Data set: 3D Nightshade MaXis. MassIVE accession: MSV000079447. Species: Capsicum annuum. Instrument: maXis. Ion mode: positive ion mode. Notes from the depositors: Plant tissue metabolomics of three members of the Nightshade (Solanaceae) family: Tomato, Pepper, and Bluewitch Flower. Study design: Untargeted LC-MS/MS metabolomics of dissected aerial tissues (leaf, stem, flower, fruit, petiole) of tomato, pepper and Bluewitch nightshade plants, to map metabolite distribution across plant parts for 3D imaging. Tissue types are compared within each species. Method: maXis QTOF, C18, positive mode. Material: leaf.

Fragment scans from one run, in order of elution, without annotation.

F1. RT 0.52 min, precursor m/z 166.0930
strong (>30%): 103.055 120.082
medium (5-30%): 124.087
weak (<5%): 125.082

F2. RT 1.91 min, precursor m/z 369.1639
strong (>30%): 164.070 182.080
medium (5-30%): 121.103 136.076 145.027 163.039 165.072 183.084
weak (<5%): 163.146 333.136

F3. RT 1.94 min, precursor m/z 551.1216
strong (>30%): 163.038
medium (5-30%): 145.029 164.042 255.016 377.076 387.061 393.051 411.054 429.069
weak (<5%): 124.994

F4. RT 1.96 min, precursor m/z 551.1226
strong (>30%): 163.039
medium (5-30%): 135.043 145.028 164.044 231.015 374.069 393.050 411.057 429.069 447.060

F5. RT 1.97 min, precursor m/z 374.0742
strong (>30%): 163.038
medium (5-30%): 117.035 124.990 135.044 145.027 152.990 164.040 213.003 215.053 231.020

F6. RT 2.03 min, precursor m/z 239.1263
strong (>30%): 163.038 231.017
medium (5-30%): 117.035 124.992 135.043 145.029 152.986 164.043 167.002 213.006

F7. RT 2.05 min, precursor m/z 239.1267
strong (>30%): 163.038
medium (5-30%): 117.035 124.990 135.044 145.028 151.006 164.042 185.013 213.004 231.016

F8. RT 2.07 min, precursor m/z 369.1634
strong (>30%): 164.070 182.080
medium (5-30%): 110.059 126.057 136.076 163.038 165.072 177.053 271.103
weak (<5%): 272.106

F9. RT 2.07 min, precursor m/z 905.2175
strong (>30%): 163.038
medium (5-30%): 164.041 374.074 393.052 411.060 429.065 567.101 585.117 586.117 747.138

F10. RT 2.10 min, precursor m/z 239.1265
strong (>30%): 163.038
medium (5-30%): 124.991 135.043 145.028 152.984 164.041 166.999 185.012 213.005 231.015

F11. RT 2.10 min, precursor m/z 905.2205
strong (>30%): 163.038
medium (5-30%): 164.041 374.074 411.056 429.072 585.103
weak (<5%): 135.041 387.067 393.050

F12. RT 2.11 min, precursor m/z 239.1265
strong (>30%): 163.038 213.005
medium (5-30%): 117.034 124.991 135.044 145.029 147.115 164.041 167.000 231.015

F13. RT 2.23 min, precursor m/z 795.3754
strong (>30%): 409.180
medium (5-30%): 410.187 411.193
weak (<5%): 412.194

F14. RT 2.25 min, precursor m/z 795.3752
strong (>30%): 409.182
medium (5-30%): 410.186 411.194
weak (<5%): 207.140 209.149 409.100 412.193

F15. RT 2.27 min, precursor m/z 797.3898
strong (>30%): 409.182 411.197
medium (5-30%): 410.185 412.199
weak (<5%): 109.064 209.153 223.087 409.112 413.196 447.184

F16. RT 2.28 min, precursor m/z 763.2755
strong (>30%): 377.084 409.182 411.196
medium (5-30%): 163.039 303.054 304.050 373.184 375.201 410.183 412.200

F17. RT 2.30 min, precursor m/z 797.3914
strong (>30%): 409.182 411.198
medium (5-30%): 410.184 412.200
weak (<5%): 167.141 191.143 209.151 409.109 413.205 445.169

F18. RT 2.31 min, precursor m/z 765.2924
strong (>30%): 409.181 411.197
medium (5-30%): 163.036 197.112 373.177 374.188 375.196 377.081 381.148 412.201

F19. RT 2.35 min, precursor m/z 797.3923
strong (>30%): 409.182 411.197
medium (5-30%): 409.110 410.184 412.201 413.200
weak (<5%): 222.078 247.057 408.178 410.113

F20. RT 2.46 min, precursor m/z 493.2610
strong (>30%): 175.037 207.064 493.260
medium (5-30%): 119.048 124.040 147.044 177.054 208.069 351.107 369.113

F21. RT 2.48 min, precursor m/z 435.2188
strong (>30%): 435.219
medium (5-30%): 273.165
weak (<5%): 129.103 177.058 433.201

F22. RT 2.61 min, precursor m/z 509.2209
strong (>30%): 509.219
medium (5-30%): 136.074 235.145 329.111 347.121 451.215
weak (<5%): 286.088 330.108 348.127 507.245

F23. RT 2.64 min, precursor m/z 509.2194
strong (>30%): 347.122 509.219
medium (5-30%): 311.102 312.106 329.112 330.117 451.208
weak (<5%): 349.130 452.223

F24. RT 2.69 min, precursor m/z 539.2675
strong (>30%): 539.267
medium (5-30%): 149.060 166.086 177.054 181.087 204.062 209.080 219.098 301.120 537.295

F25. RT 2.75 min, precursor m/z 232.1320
strong (>30%): 232.131
medium (5-30%): 91.057 93.071 105.035 110.097
weak (<5%): 98.976 133.100 158.995 173.128

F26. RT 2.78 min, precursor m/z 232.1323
strong (>30%): 232.132
medium (5-30%): 91.056 93.071 105.034 110.098
weak (<5%): 92.057 94.075 106.037 111.101 188.106

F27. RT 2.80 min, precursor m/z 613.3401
strong (>30%): 303.049 613.340
medium (5-30%): 304.052
weak (<5%): 153.018 305.048 611.316

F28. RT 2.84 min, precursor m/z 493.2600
strong (>30%): 493.260
medium (5-30%): 133.100 268.081 286.091 331.202 491.241
weak (<5%): 120.084 124.043

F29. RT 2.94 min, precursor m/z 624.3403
strong (>30%): 622.028
medium (5-30%): 426.264 455.985 477.992 540.002 558.013
weak (<5%): 149.133 351.955 415.971 475.994

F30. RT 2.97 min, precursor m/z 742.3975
strong (>30%): 124.113 133.086 742.394
medium (5-30%): 177.112 263.105 265.164 301.209 373.182 458.328 476.333

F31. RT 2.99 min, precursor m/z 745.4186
strong (>30%): 745.418
medium (5-30%): 124.112
weak (<5%): 167.070 175.113 285.116 476.341 743.410

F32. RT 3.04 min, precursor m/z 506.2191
strong (>30%): 270.126 343.156 416.187 416.687
medium (5-30%): 343.657 377.196 395.206 419.209 420.211 491.228

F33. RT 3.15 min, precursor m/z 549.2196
strong (>30%): 270.128 287.052 343.156 343.658 352.162 377.197 416.180 419.207 539.250 540.255

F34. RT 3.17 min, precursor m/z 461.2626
strong (>30%): 301.070
medium (5-30%): 133.087 144.077 166.088 177.111 178.116 221.139 302.071 303.133
weak (<5%): 258.054

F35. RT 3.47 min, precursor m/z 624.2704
strong (>30%): 357.202 359.217 622.028
medium (5-30%): 289.051 358.205 375.212 537.264 540.005 579.275 624.271

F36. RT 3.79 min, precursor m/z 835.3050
strong (>30%): 383.086
medium (5-30%): 337.082 339.094 355.091 365.075 384.089 401.096 438.202 641.222 673.252

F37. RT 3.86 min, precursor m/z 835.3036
strong (>30%): 339.098 383.086 641.223
medium (5-30%): 285.121 337.080 355.092 365.075 384.090 401.096 597.225

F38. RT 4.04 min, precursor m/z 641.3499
strong (>30%): 641.350
medium (5-30%): 207.066 373.230 595.306 596.313 639.296

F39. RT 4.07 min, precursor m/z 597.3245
strong (>30%): 597.322
medium (5-30%): 435.272 551.279

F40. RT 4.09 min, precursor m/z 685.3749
strong (>30%): 685.377
medium (5-30%): 119.084 133.102 417.258 639.332 640.337 683.328

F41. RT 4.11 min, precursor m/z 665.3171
strong (>30%): 363.090 365.104 665.316
medium (5-30%): 133.065 287.056 364.090 366.106 367.108 663.297
weak (<5%): 347.089

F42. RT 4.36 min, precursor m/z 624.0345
strong (>30%): 622.028
medium (5-30%): 455.985 477.989 540.006
weak (<5%): 393.971 413.973 415.970 475.988 558.020 624.031

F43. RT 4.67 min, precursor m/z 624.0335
strong (>30%): 622.028
medium (5-30%): 477.984 540.006 541.007 558.015
weak (<5%): 331.950 393.970 415.971 475.997 624.031

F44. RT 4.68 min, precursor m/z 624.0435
strong (>30%): 622.029
medium (5-30%): 415.971 475.988 477.988 540.002 558.015
weak (<5%): 287.943 393.969 413.970 455.983

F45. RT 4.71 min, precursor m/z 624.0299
strong (>30%): 622.029
medium (5-30%): 415.972 477.989 540.005
weak (<5%): 331.956 393.968 475.993 541.013 558.011 624.034

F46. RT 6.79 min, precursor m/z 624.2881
strong (>30%): 622.028
medium (5-30%): 393.975 475.989 477.984 540.005 558.020
weak (<5%): 351.959 413.976 563.262 624.288

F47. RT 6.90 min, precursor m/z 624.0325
strong (>30%): 622.029
medium (5-30%): 540.006
weak (<5%): 289.944 353.956 393.972 413.975 455.985 457.975 477.984 558.017

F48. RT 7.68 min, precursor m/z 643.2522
strong (>30%): 599.323 643.253
medium (5-30%): 465.223 480.249 502.265 511.270 567.296 568.301 600.327 601.319

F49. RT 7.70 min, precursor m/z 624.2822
strong (>30%): 561.249 562.252 621.269 622.028 622.272
medium (5-30%): 533.252 534.256 540.004 593.275 594.277

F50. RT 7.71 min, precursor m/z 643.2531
strong (>30%): 643.254
medium (5-30%): 599.324 600.333
weak (<5%): 567.297

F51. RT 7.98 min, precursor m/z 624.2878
strong (>30%): 622.030
medium (5-30%): 455.986 475.994 477.986 540.003 545.253 558.023 624.291
weak (<5%): 393.984 413.970

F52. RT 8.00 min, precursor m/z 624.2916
strong (>30%): 622.028
medium (5-30%): 393.967 455.992 477.995 540.002 545.258 546.254 573.254 605.278 606.282

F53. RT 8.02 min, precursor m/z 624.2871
strong (>30%): 622.029
medium (5-30%): 393.975 477.988 540.007 545.255 558.019 573.248 605.271
weak (<5%): 395.966 546.258
